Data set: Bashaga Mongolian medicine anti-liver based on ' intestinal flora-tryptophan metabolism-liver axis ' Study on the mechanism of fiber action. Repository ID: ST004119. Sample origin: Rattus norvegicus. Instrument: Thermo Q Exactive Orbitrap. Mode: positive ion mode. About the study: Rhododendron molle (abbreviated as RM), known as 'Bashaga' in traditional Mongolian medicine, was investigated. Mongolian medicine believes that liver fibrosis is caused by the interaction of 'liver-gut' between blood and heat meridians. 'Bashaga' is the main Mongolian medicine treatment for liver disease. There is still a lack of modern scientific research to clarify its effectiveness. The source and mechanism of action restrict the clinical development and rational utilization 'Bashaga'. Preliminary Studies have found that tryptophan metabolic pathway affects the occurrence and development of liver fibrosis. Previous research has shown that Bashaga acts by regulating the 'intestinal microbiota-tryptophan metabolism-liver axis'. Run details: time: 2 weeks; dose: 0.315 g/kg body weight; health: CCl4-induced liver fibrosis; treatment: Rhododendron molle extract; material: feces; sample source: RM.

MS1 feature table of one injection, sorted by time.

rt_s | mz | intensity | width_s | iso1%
455 | 437.305 | 3.6e5 | 22 | -
455 | 439.284 | 2.3e5 | 11 | -
455 | 337.235 | 2.0e5 | 17 | -
457 | 485.249 | 1.1e6 | 13 | 33
457 | 480.368 | 6.4e5 | 9 | -
457 | 307.226 | 5.9e5 | 20 | -
457 | 382.317 | 4.7e5 | 11 | -
457 | 507.231 | 3.7e5 | 15 | -
457 | 631.358 | 2.2e5 | 102 | -
457 | 443.388 | 1.9e5 | 20 | -
457 | 195.994 | 1.8e5 | 98 | -
460 | 404.283 | 1.6e6 | 9 | -
460 | 333.242 | 7.2e5 | 9 | -
460 | 347.221 | 5.8e5 | 11 | -
460 | 428.324 | 3.5e5 | 15 | -
460 | 909.549 | 2.6e5 | 9 | 127
460 | 429.299 | 1.9e5 | 94 | -
462 | 476.275 | 1.7e6 | 11 | -
462 | 333.203 | 1.6e6 | 11 | 25
462 | 436.282 | 1.1e6 | 7 | -
462 | 167.143 | 6.4e5 | 9 | -
462 | 153.127 | 5.0e5 | 9 | -
462 | 181.159 | 4.6e5 | 13 | -
462 | 273.221 | 4.5e5 | 13 | -
462 | 139.112 | 4.3e5 | 13 | -
462 | 165.091 | 3.4e5 | 13 | -
462 | 684.509 | 3.0e5 | 26 | -
462 | 125.096 | 2.3e5 | 15 | -
462 | 115.076 | 2.1e5 | 15 | -
464 | 439.357 | 2.1e6 | 11 | 37
464 | 295.227 | 1.6e6 | 13 | 21
464 | 644.421 | 9.6e5 | 15 | -
464 | 421.346 | 7.2e5 | 11 | -
464 | 365.320 | 5.2e5 | 15 | -
464 | 445.331 | 4.6e5 | 17 | 24
464 | 504.308 | 4.1e5 | 9 | -
464 | 672.415 | 2.7e5 | 9 | -
464 | 677.371 | 2.3e5 | 17 | -
464 | 315.194 | 2.2e5 | 11 | -
464 | 313.237 | 1.9e5 | 33 | -
464 | 251.200 | 1.8e5 | 39 | -
466 | 371.259 | 7.5e5 | 11 | -
466 | 357.299 | 5.4e5 | 9 | -
466 | 339.289 | 4.9e5 | 15 | -
466 | 122.547 | 4.7e5 | 57 | -
466 | 197.154 | 4.1e5 | 17 | -
466 | 386.327 | 3.9e5 | 11 | -
466 | 420.310 | 3.5e5 | 11 | -
466 | 459.311 | 3.4e5 | 15 | -
466 | 407.294 | 3.1e5 | 11 | -
466 | 394.292 | 3.0e5 | 13 | -
466 | 307.263 | 1.9e5 | 13 | -
468 | 325.237 | 5.9e5 | 11 | -
468 | 591.369 | 1.9e5 | 15 | -
470 | 658.400 | 9.0e5 | 15 | 35
470 | 389.305 | 7.9e5 | 11 | 28
470 | 413.341 | 6.7e5 | 50 | 34
470 | 300.254 | 6.3e5 | 9 | -
470 | 291.195 | 5.9e5 | 11 | -
470 | 309.206 | 4.6e5 | 11 | -
470 | 310.237 | 3.9e5 | 24 | -
470 | 728.405 | 3.5e5 | 35 | -
470 | 331.188 | 3.5e5 | 9 | -
470 | 641.401 | 3.2e5 | 9 | -
470 | 461.326 | 2.7e5 | 54 | -
473 | 385.346 | 2.1e6 | 13 | 30
473 | 518.322 | 1.8e6 | 9 | 27
473 | 417.336 | 1.3e6 | 9 | 30
473 | 480.308 | 1.1e6 | 11 | -
473 | 283.245 | 7.6e5 | 7 | -
473 | 367.336 | 6.3e5 | 9 | -
473 | 548.336 | 2.7e5 | 11 | -
473 | 919.567 | 2.0e5 | 13 | 138
473 | 130.154 | 1.8e5 | 35 | -
475 | 349.235 | 5.1e5 | 11 | -
475 | 309.242 | 5.0e5 | 11 | -
475 | 398.326 | 3.1e5 | 9 | -
477 | 443.183 | 1.9e6 | 9 | 20
477 | 441.372 | 1.4e6 | 11 | 32
477 | 465.165 | 7.8e5 | 9 | -
477 | 446.325 | 7.1e5 | 9 | -
477 | 464.336 | 5.5e5 | 9 | -
477 | 501.356 | 5.4e5 | 30 | 27
477 | 334.274 | 3.9e5 | 11 | -
477 | 501.303 | 3.9e5 | 11 | -
477 | 463.378 | 1.8e5 | 57 | -
479 | 483.344 | 2.0e6 | 9 | 37
479 | 261.221 | 1.5e6 | 11 | 16
479 | 370.295 | 1.3e6 | 9 | -
479 | 426.344 | 1.2e6 | 11 | -
479 | 407.330 | 1.2e6 | 9 | -
479 | 683.506 | 9.5e5 | 26 | -
479 | 473.325 | 8.0e5 | 15 | 32
479 | 243.211 | 7.0e5 | 11 | -
479 | 367.299 | 6.0e5 | 9 | -
479 | 461.363 | 5.7e5 | 9 | -
479 | 661.524 | 5.0e5 | 13 | -
479 | 327.268 | 4.9e5 | 9 | -
479 | 317.269 | 3.5e5 | 11 | -
479 | 346.295 | 2.1e5 | 9 | -
479 | 112.967 | 2.0e5 | 102 | -
481 | 344.352 | 2.5e6 | 9 | 26
481 | 522.355 | 2.2e6 | 9 | 30
481 | 455.352 | 2.1e6 | 13 | 33
481 | 437.341 | 2.1e6 | 9 | 35
481 | 459.347 | 2.0e6 | 11 | 31
481 | 293.247 | 1.4e6 | 13 | 23
481 | 433.331 | 4.6e5 | 15 | -
481 | 556.368 | 2.4e5 | 15 | -
481 | 354.271 | 2.1e5 | 17 | -
481 | 419.352 | 2.1e5 | 9 | -
481 | 114.017 | 1.8e5 | 48 | -
484 | 454.389 | 1.5e6 | 11 | 29
484 | 413.303 | 8.6e5 | 13 | 27
484 | 453.294 | 5.1e5 | 11 | -
484 | 559.457 | 4.3e5 | 9 | -
484 | 326.269 | 3.1e5 | 15 | -
484 | 327.233 | 1.9e5 | 67 | -
486 | 387.289 | 1.1e6 | 9 | -
486 | 421.310 | 9.3e5 | 11 | -
486 | 397.310 | 9.2e5 | 13 | 28
486 | 369.279 | 7.1e5 | 11 | -
486 | 481.329 | 6.1e5 | 15 | 27
486 | 581.438 | 5.5e5 | 9 | -
486 | 626.366 | 4.1e5 | 9 | -
486 | 369.315 | 4.1e5 | 11 | -
486 | 485.325 | 4.0e5 | 11 | -
486 | 467.314 | 3.5e5 | 11 | -
486 | 502.389 | 3.3e5 | 13 | -
486 | 387.252 | 1.9e5 | 9 | -
488 | 399.362 | 7.3e5 | 33 | 29
488 | 447.346 | 5.5e5 | 9 | -
488 | 566.427 | 4.8e5 | 9 | -
488 | 565.273 | 3.5e5 | 20 | -
488 | 659.353 | 3.5e5 | 20 | -
488 | 405.315 | 2.8e5 | 37 | -
488 | 201.235 | 2.3e5 | 119 | -
490 | 355.263 | 1.7e6 | 15 | 25
490 | 313.273 | 1.0e6 | 18 | 19
490 | 353.267 | 9.1e5 | 22 | -
490 | 543.291 | 7.6e5 | 15 | 34
490 | 295.263 | 4.8e5 | 24 | -
490 | 321.242 | 4.6e5 | 20 | -
490 | 282.279 | 4.4e5 | 9 | -
490 | 323.258 | 2.2e5 | 17 | -
492 | 554.420 | 1.7e6 | 13 | 40
492 | 144.066 | 1.6e6 | 13 | -
492 | 337.274 | 7.1e5 | 11 | -
492 | 309.260 | 2.7e5 | 17 | -
492 | 345.279 | 2.4e5 | 18 | -
492 | 126.055 | 2.2e5 | 9 | -
495 | 271.227 | 1.8e6 | 9 | -
495 | 385.346 | 1.7e6 | 15 | 28
495 | 535.389 | 5.4e5 | 9 | -
495 | 225.221 | 4.9e5 | 9 | -
495 | 253.216 | 3.4e5 | 9 | -
495 | 235.205 | 3.4e5 | 13 | -
495 | 473.308 | 2.7e5 | 22 | -
495 | 420.308 | 2.1e5 | 9 | -
497 | 233.190 | 1.3e6 | 11 | -
497 | 391.336 | 1.0e6 | 9 | -
497 | 201.164 | 1.0e6 | 11 | -
497 | 237.221 | 9.2e5 | 11 | -
497 | 245.190 | 8.7e5 | 11 | -
497 | 411.326 | 8.7e5 | 20 | -
497 | 255.232 | 7.9e5 | 11 | -
497 | 405.300 | 7.1e5 | 11 | -
497 | 312.362 | 6.2e5 | 17 | -
497 | 259.206 | 6.2e5 | 13 | -
497 | 219.211 | 6.1e5 | 13 | -
497 | 544.338 | 5.6e5 | 9 | -
497 | 469.293 | 5.5e5 | 22 | -
497 | 475.341 | 5.4e5 | 11 | -
497 | 247.205 | 5.2e5 | 9 | -
497 | 229.195 | 5.0e5 | 9 | -
497 | 515.371 | 4.9e5 | 41 | -
497 | 327.268 | 3.9e5 | 15 | -
497 | 183.174 | 3.4e5 | 9 | -
497 | 468.384 | 2.9e5 | 13 | -
497 | 177.127 | 2.7e5 | 15 | -
497 | 195.174 | 2.2e5 | 19 | -
497 | 403.284 | 2.0e5 | 24 | -
499 | 415.303 | 2.4e6 | 9 | -
499 | 175.148 | 2.1e6 | 9 | 14
499 | 189.164 | 2.0e6 | 11 | 18
499 | 177.164 | 1.7e6 | 11 | 15
499 | 204.138 | 1.7e6 | 9 | -
499 | 207.174 | 1.6e6 | 9 | 12
499 | 359.294 | 1.5e6 | 9 | -
499 | 161.132 | 1.5e6 | 11 | 16
499 | 219.174 | 1.3e6 | 9 | -
499 | 149.133 | 1.3e6 | 26 | -
499 | 221.190 | 1.2e6 | 9 | -
499 | 133.101 | 1.2e6 | 9 | -
499 | 163.148 | 1.1e6 | 26 | -
499 | 147.117 | 1.1e6 | 11 | -
499 | 203.179 | 1.1e6 | 11 | -
499 | 337.237 | 1.1e6 | 6 | -
499 | 121.101 | 1.0e6 | 13 | -
499 | 231.174 | 9.9e5 | 11 | -
499 | 187.148 | 9.7e5 | 11 | -
499 | 165.127 | 9.7e5 | 11 | -
499 | 450.358 | 9.5e5 | 9 | -
499 | 487.340 | 9.3e5 | 9 | -
499 | 215.179 | 9.1e5 | 11 | -
499 | 515.334 | 7.2e5 | 9 | -
499 | 181.159 | 7.1e5 | 22 | -
499 | 393.261 | 6.9e5 | 15 | -
499 | 119.086 | 6.6e5 | 11 | -
499 | 407.315 | 6.1e5 | 11 | -
499 | 173.133 | 5.9e5 | 11 | -
499 | 123.117 | 5.5e5 | 26 | -
499 | 716.441 | 5.2e5 | 17 | 41
499 | 159.117 | 4.7e5 | 13 | -
499 | 153.127 | 4.6e5 | 24 | -
499 | 343.263 | 4.3e5 | 13 | -
499 | 679.475 | 4.3e5 | 11 | -
499 | 145.101 | 4.2e5 | 13 | -
499 | 485.361 | 3.8e5 | 11 | -
499 | 155.107 | 3.8e5 | 9 | -
499 | 465.357 | 3.8e5 | 22 | -
499 | 105.070 | 3.3e5 | 11 | -
499 | 213.164 | 3.3e5 | 11 | -
499 | 217.159 | 3.3e5 | 13 | -
499 | 383.294 | 3.0e5 | 15 | -
499 | 464.288 | 3.0e5 | 19 | -
499 | 377.320 | 2.8e5 | 11 | -
499 | 531.366 | 2.7e5 | 67 | -
499 | 702.462 | 2.5e5 | 17 | -
499 | 470.376 | 2.4e5 | 26 | -
499 | 329.247 | 2.1e5 | 41 | -
499 | 191.107 | 2.0e5 | 76 | -
499 | 315.231 | 2.0e5 | 17 | -
499 | 407.294 | 1.9e5 | 9 | -
501 | 249.185 | 2.4e6 | 11 | 16
501 | 543.390 | 1.7e6 | 9 | -
501 | 179.143 | 1.7e6 | 22 | 16
501 | 407.331 | 1.3e6 | 13 | 39
501 | 412.342 | 1.1e6 | 9 | -
501 | 446.326 | 9.3e5 | 9 | -
501 | 360.310 | 9.2e5 | 9 | -
501 | 466.368 | 8.7e5 | 9 | -
501 | 221.154 | 8.0e5 | 11 | -
501 | 480.345 | 5.8e5 | 9 | -
501 | 188.071 | 4.8e5 | 9 | -
501 | 572.436 | 4.1e5 | 9 | -
501 | 261.185 | 2.4e5 | 19 | -
501 | 374.277 | 2.0e5 | 46 | -
501 | 123.081 | 1.8e5 | 17 | -
503 | 278.219 | 1.1e6 | 17 | -
503 | 482.360 | 5.3e5 | 11 | -
503 | 418.298 | 4.3e5 | 11 | -
505 | 484.384 | 9.5e5 | 9 | -
505 | 429.336 | 6.6e5 | 50 | 29
505 | 377.269 | 6.1e5 | 9 | -
505 | 267.232 | 3.8e5 | 26 | -
505 | 298.282 | 3.5e5 | 46 | -
505 | 209.096 | 2.7e5 | 22 | -
505 | 269.247 | 2.6e5 | 15 | -
505 | 265.180 | 2.5e5 | 22 | -
505 | 233.226 | 2.0e5 | 24 | -
505 | 395.294 | 1.9e5 | 37 | -
508 | 455.315 | 1.2e6 | 11 | -
508 | 440.358 | 1.2e6 | 9 | -
508 | 315.253 | 7.5e5 | 6 | -
508 | 471.346 | 7.0e5 | 11 | -
508 | 401.287 | 4.1e5 | 9 | -
510 | 441.300 | 2.4e6 | 11 | 38
510 | 468.308 | 1.1e6 | 15 | -
510 | 341.284 | 1.1e6 | 15 | -
510 | 396.332 | 9.9e5 | 11 | -
510 | 335.279 | 9.9e5 | 9 | -
510 | 291.253 | 7.5e5 | 6 | -
510 | 312.253 | 6.6e5 | 19 | -
510 | 313.235 | 5.1e5 | 9 | -
510 | 352.305 | 4.7e5 | 9 | -
510 | 379.306 | 4.1e5 | 9 | -
510 | 499.340 | 3.9e5 | 11 | -
510 | 413.266 | 2.8e5 | 9 | -
510 | 369.315 | 2.5e5 | 11 | -
510 | 263.201 | 2.1e5 | 30 | -
510 | 460.350 | 2.0e5 | 13 | -
510 | 317.063 | 1.9e5 | 17 | -
510 | 516.374 | 1.9e5 | 74 | -
512 | 351.250 | 2.3e6 | 13 | 20
512 | 396.204 | 1.9e6 | 11 | -
512 | 197.154 | 1.1e6 | 9 | -
512 | 353.177 | 1.1e6 | 11 | -
512 | 211.169 | 9.8e5 | 9 | -
512 | 151.112 | 8.2e5 | 11 | -
512 | 225.185 | 8.2e5 | 9 | -
512 | 167.143 | 7.6e5 | 11 | -
512 | 221.226 | 7.3e5 | 11 | -
512 | 185.154 | 7.2e5 | 24 | -
512 | 199.169 | 7.1e5 | 22 | -
512 | 318.212 | 6.3e5 | 9 | -
512 | 111.117 | 6.2e5 | 13 | -
512 | 183.138 | 6.2e5 | 9 | -
512 | 179.179 | 5.9e5 | 9 | -
512 | 493.293 | 5.6e5 | 28 | 25
512 | 394.203 | 5.6e5 | 11 | -
512 | 398.199 | 5.3e5 | 9 | -
512 | 125.133 | 5.3e5 | 9 | -
512 | 169.122 | 4.8e5 | 13 | -
512 | 157.122 | 4.7e5 | 9 | -
512 | 171.138 | 4.6e5 | 22 | -
512 | 511.303 | 4.5e5 | 30 | -
512 | 165.164 | 4.5e5 | 13 | -
512 | 139.112 | 3.8e5 | 24 | -
512 | 139.148 | 3.7e5 | 6 | -
512 | 137.096 | 3.6e5 | 26 | -
512 | 239.200 | 3.4e5 | 13 | -
512 | 143.107 | 3.4e5 | 9 | -
512 | 111.081 | 2.4e5 | 22 | -
512 | 378.231 | 2.2e5 | 17 | -
514 | 464.314 | 1.8e6 | 11 | 26
514 | 297.279 | 1.6e6 | 54 | -
514 | 322.274 | 1.4e6 | 11 | -
514 | 439.320 | 1.1e6 | 15 | -
514 | 314.287 | 9.8e5 | 13 | 24
514 | 469.330 | 4.7e5 | 15 | 40
514 | 343.221 | 4.7e5 | 9 | -
514 | 586.415 | 4.5e5 | 7 | -
514 | 475.282 | 4.3e5 | 17 | -
514 | 569.431 | 3.8e5 | 43 | -
514 | 717.396 | 3.5e5 | 22 | 50
514 | 453.357 | 3.2e5 | 13 | -
514 | 491.373 | 3.0e5 | 26 | -
514 | 533.285 | 2.9e5 | 20 | -
514 | 500.379 | 2.1e5 | 26 | -
514 | 385.310 | 2.1e5 | 13 | -
514 | 217.159 | 2.1e5 | 15 | -
516 | 371.367 | 2.2e6 | 115 | 30
516 | 428.316 | 1.8e6 | 7 | -
516 | 481.292 | 4.5e5 | 13 | -
516 | 485.325 | 4.4e5 | 15 | -
516 | 251.237 | 2.7e5 | 17 | -
516 | 367.263 | 2.4e5 | 9 | -
518 | 394.331 | 1.6e6 | 9 | -
518 | 311.258 | 1.5e6 | 17 | 23
518 | 391.321 | 1.3e6 | 9 | -
518 | 434.324 | 9.9e5 | 11 | 34
518 | 542.390 | 5.5e5 | 9 | -
518 | 375.290 | 3.4e5 | 31 | -
518 | 163.075 | 1.9e5 | 26 | -
521 | 484.342 | 2.3e6 | 9 | 36
521 | 515.319 | 1.1e6 | 11 | -
521 | 313.273 | 1.0e6 | 11 | -
521 | 501.355 | 9.3e5 | 22 | 35
521 | 265.253 | 7.9e5 | 13 | -
521 | 247.242 | 7.5e5 | 11 | -
521 | 331.284 | 5.6e5 | 9 | -
521 | 339.289 | 5.2e5 | 30 | -
521 | 283.263 | 4.8e5 | 9 | -
521 | 225.091 | 4.6e5 | 13 | -
521 | 499.377 | 4.5e5 | 35 | -
521 | 301.274 | 4.3e5 | 13 | -
521 | 456.404 | 3.6e5 | 11 | -
521 | 601.333 | 3.1e5 | 17 | -
521 | 203.106 | 2.8e5 | 15 | -
523 | 391.336 | 1.8e6 | 9 | -
523 | 371.294 | 1.4e6 | 11 | 31
523 | 498.364 | 7.9e5 | 11 | -
523 | 245.190 | 6.1e5 | 6 | -
523 | 146.060 | 5.8e5 | 17 | -
523 | 649.464 | 5.2e5 | 24 | 43
523 | 215.179 | 5.0e5 | 13 | -
523 | 349.154 | 5.0e5 | 6 | -
523 | 259.206 | 4.6e5 | 11 | -
523 | 176.156 | 3.6e5 | 9 | -
523 | 209.096 | 3.5e5 | 11 | -
523 | 422.326 | 3.1e5 | 9 | -
523 | 289.216 | 2.1e5 | 11 | -
523 | 623.315 | 2.0e5 | 11 | -
523 | 379.336 | 1.8e5 | 26 | -
525 | 455.315 | 1.5e6 | 9 | 33
525 | 497.323 | 5.5e5 | 13 | 40
525 | 481.329 | 5.2e5 | 13 | 24
525 | 192.065 | 4.0e5 | 13 | -
525 | 484.275 | 1.9e5 | 96 | -
527 | 249.185 | 1.0e6 | 11 | -
527 | 349.235 | 8.2e5 | 20 | -
527 | 454.338 | 7.8e5 | 11 | -
527 | 369.279 | 7.5e5 | 9 | -
527 | 209.190 | 6.7e5 | 9 | -
527 | 363.289 | 6.3e5 | 9 | -
527 | 414.304 | 4.6e5 | 9 | -
527 | 463.341 | 3.3e5 | 74 | -
527 | 588.330 | 2.4e5 | 13 | -
529 | 401.305 | 1.7e6 | 9 | -
529 | 373.274 | 9.0e5 | 9 | -
529 | 429.373 | 8.8e5 | 50 | 33
529 | 372.384 | 7.4e5 | 9 | -
529 | 407.331 | 7.2e5 | 13 | 30
529 | 387.289 | 6.8e5 | 11 | -
529 | 391.284 | 6.1e5 | 9 | -
529 | 393.351 | 5.9e5 | 7 | -
529 | 112.520 | 5.4e5 | 57 | -
529 | 508.376 | 3.1e5 | 11 | -
529 | 774.483 | 2.8e5 | 24 | -
